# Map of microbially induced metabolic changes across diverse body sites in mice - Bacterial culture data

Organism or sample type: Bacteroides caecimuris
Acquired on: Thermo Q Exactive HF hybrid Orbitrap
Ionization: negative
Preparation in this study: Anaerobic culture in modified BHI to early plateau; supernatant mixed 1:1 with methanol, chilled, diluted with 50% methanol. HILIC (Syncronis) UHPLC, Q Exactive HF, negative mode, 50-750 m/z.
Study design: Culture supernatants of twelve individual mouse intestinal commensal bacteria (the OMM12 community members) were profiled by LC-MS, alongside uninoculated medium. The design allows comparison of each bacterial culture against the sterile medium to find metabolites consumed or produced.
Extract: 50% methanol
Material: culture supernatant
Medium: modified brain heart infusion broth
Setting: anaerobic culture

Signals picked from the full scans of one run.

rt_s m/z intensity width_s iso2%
499 318.129 3.2e4 3 -
499 309.108 2.9e4 3 -
499 407.165 2.2e4 3 -
499 245.059 1.9e4 4 -
499 286.139 1.5e4 3 -
499 359.192 1.4e4 10 -
499 417.197 1.3e4 4 -
499 344.038 1.2e5 3 -
499 245.970 1.2e5 3 -
499 558.275 9.9e4 3 -
499 373.171 7.7e4 4 -
499 332.145 7.0e4 6 -
499 236.014 5.6e4 4 -
499 232.931 5.3e4 4 -
499 245.042 5.2e4 2 -
499 165.018 4.8e4 4 -
499 290.134 4.6e4 5 -
499 484.239 3.8e4 3 -
499 61.988 3.5e4 4 -
499 171.910 3.3e4 2 -
499 514.249 3.3e4 3 -
499 560.255 3.2e4 3 -
499 245.113 2.6e4 3 -
499 229.936 2.4e4 4 -
499 390.868 2.3e4 8 -
499 129.019 1.6e4 4 -
499 500.234 1.6e4 4 -
499 445.192 1.4e4 7 -
499 177.022 1.3e4 4 -
499 251.988 1.3e4 3 -
499 101.024 1.3e4 4 -
500 517.213 1.1e5 3 -
500 117.019 1.1e5 3 -
500 341.181 8.9e4 8 -
500 475.202 7.0e4 3 -
500 360.140 6.7e4 3 -
500 188.103 2.8e4 2 -
500 274.140 2.2e4 3 -
500 489.200 2.1e4 2 -
500 716.344 1.9e4 3 -
500 433.192 1.6e4 4 -
501 202.082 3.9e4 2 -
501 229.082 3.7e4 3 -
501 513.229 3.0e4 3 -
501 502.213 3.0e4 4 -
501 447.208 2.2e4 3 -
501 340.197 2.1e4 4 -
501 173.092 2.1e4 5 -
501 296.064 2.0e4 16 -
501 392.111 1.3e4 3 -
501 126.880 7.8e4 4 -
501 171.077 6.6e4 11 -
501 128.877 4.4e4 4 -
501 346.180 2.6e4 4 -
501 287.135 2.4e4 3 -
501 604.245 2.4e4 4 -
501 431.176 2.2e4 4 -
501 428.213 2.0e4 4 -
502 387.187 1.1e5 3 -
502 546.732 8.8e4 3 -
502 216.098 6.4e4 3 -
502 170.870 6.1e4 3 -
502 613.263 4.1e4 4 -
502 172.867 3.4e4 4 -
502 306.093 3.3e4 7 -
502 573.250 3.0e4 3 -
502 628.307 2.9e4 5 -
502 84.990 1.6e4 7 -
503 304.032 1.0e5 3 -
503 252.145 5.0e4 3 -
503 100.926 4.1e4 4 -
503 131.082 3.5e4 3 -
503 239.064 2.4e4 3 -
503 503.160 1.9e4 3 -
503 547.224 1.8e4 4 -
504 499.250 1.2e5 3 -
504 243.059 4.9e4 3 -
504 232.093 4.4e4 2 -
504 157.011 3.4e4 6 -
504 145.098 2.5e4 5 -
504 188.103 2.0e4 3 -
504 288.119 1.4e4 6 -
504 284.135 1.1e5 2 -
504 586.282 4.1e4 4 -
504 371.265 3.3e4 5 -
504 660.308 3.2e4 3 -
504 566.748 2.2e4 3 -
504 310.101 2.1e4 2 -
504 273.069 1.7e4 3 -
504 346.054 1.3e4 2 -
505 461.187 3.4e4 5 -
505 327.166 2.2e4 4 -
505 318.129 2.0e4 7 -
505 353.181 1.6e4 3 -
505 456.208 1.2e4 5 -
506 100.926 4.0e4 5 -
506 272.124 3.8e4 8 -
506 171.006 3.1e4 4 -
506 502.213 1.9e4 4 -
507 131.046 7.7e4 3 -
507 550.213 6.9e4 4 -
507 366.213 6.8e4 3 -
507 746.352 5.3e4 4 -
507 210.087 5.2e4 4 -
507 403.181 4.5e4 3 -
507 332.145 4.2e4 3 -
507 172.946 3.0e4 14 -
507 676.303 2.7e4 3 -
507 301.129 2.4e4 3 -
507 343.161 2.3e4 5 -
507 117.924 1.4e4 16 -
507 393.151 1.2e5 2 -
507 260.087 5.8e4 3 -
507 549.165 5.3e4 4 -
507 464.122 2.7e4 4 -
507 432.184 2.5e4 3 -
507 371.155 2.0e4 4 -
507 365.194 2.0e4 2 -
507 594.250 2.0e4 11 -
507 119.924 1.9e4 16 -
507 503.160 1.8e4 3 -
507 435.234 1.8e4 3 -
507 385.255 1.3e4 3 -
508 201.957 9.0e4 15 -
508 357.249 7.1e4 5 -
508 202.082 7.0e4 3 -
508 401.166 2.9e4 5 -
508 373.171 2.8e4 3 -
508 488.198 2.3e4 4 -
508 276.119 2.3e4 6 -
508 306.075 1.8e4 3 -
509 547.224 6.7e4 2 -
509 189.051 5.0e4 2 -
509 346.124 4.3e4 3 -
509 274.103 4.1e4 3 -
509 487.213 3.3e4 3 -
509 625.258 3.2e4 3 -
509 385.171 3.2e4 3 -
509 460.203 2.4e4 4 -
509 297.084 2.4e4 3 -
509 320.171 2.1e4 3 -
509 367.070 1.9e4 4 -
509 526.249 1.9e4 4 -
510 191.066 1.2e5 2 -
510 98.939 1.2e5 12 -
510 253.129 6.0e4 2 -
510 414.198 4.5e4 3 -
510 324.166 3.5e4 7 -
510 368.192 3.1e4 4 -
510 357.176 2.3e4 3 -
510 544.224 2.1e4 3 -
511 311.036 1.1e5 4 7
511 373.207 1.1e5 3 -
511 292.165 8.0e4 3 -
511 185.056 6.2e4 3 -
511 395.203 4.5e4 3 -
511 389.218 4.1e4 6 -
511 100.926 3.9e4 7 -
511 352.197 2.1e4 3 -
511 481.239 1.8e4 4 -
511 587.266 1.8e4 4 -
511 691.232 1.5e4 3 -
511 304.114 1.4e4 7 -
511 262.103 1.4e4 4 -
511 303.129 1.1e5 3 -
511 259.103 7.6e4 3 -
511 358.106 5.1e4 3 -
511 273.119 4.6e4 3 -
511 329.218 3.0e4 5 -
511 188.067 2.8e4 5 -
511 200.017 2.4e4 4 -
511 343.233 2.4e4 3 -
511 115.003 1.9e4 6 -
511 341.145 1.8e4 4 -
511 329.145 1.4e4 6 -
512 229.011 9.1e4 4 -
512 524.245 7.1e4 2 -
512 136.891 6.1e4 6 -
512 218.077 4.0e4 3 -
512 404.129 3.5e4 2 -
512 396.187 3.2e4 3 -
512 362.119 1.9e4 3 -
512 617.240 1.9e4 3 -
512 429.197 1.8e4 3 -
512 135.894 1.7e4 7 -
513 354.177 8.3e4 4 5
513 257.124 6.8e4 5 7
513 171.910 3.7e4 5 -
513 165.018 2.9e4 5 -
513 147.029 2.7e4 4 -
513 290.098 2.5e4 4 -
513 238.993 2.3e4 4 -
513 258.108 2.2e4 3 -
513 355.233 1.7e4 6 -
513 132.867 1.3e4 7 -
514 260.087 1.2e5 3 -
514 236.022 6.1e4 4 -
514 549.277 3.9e4 3 -
514 78.959 3.9e4 4 -
514 309.004 3.0e4 3 -
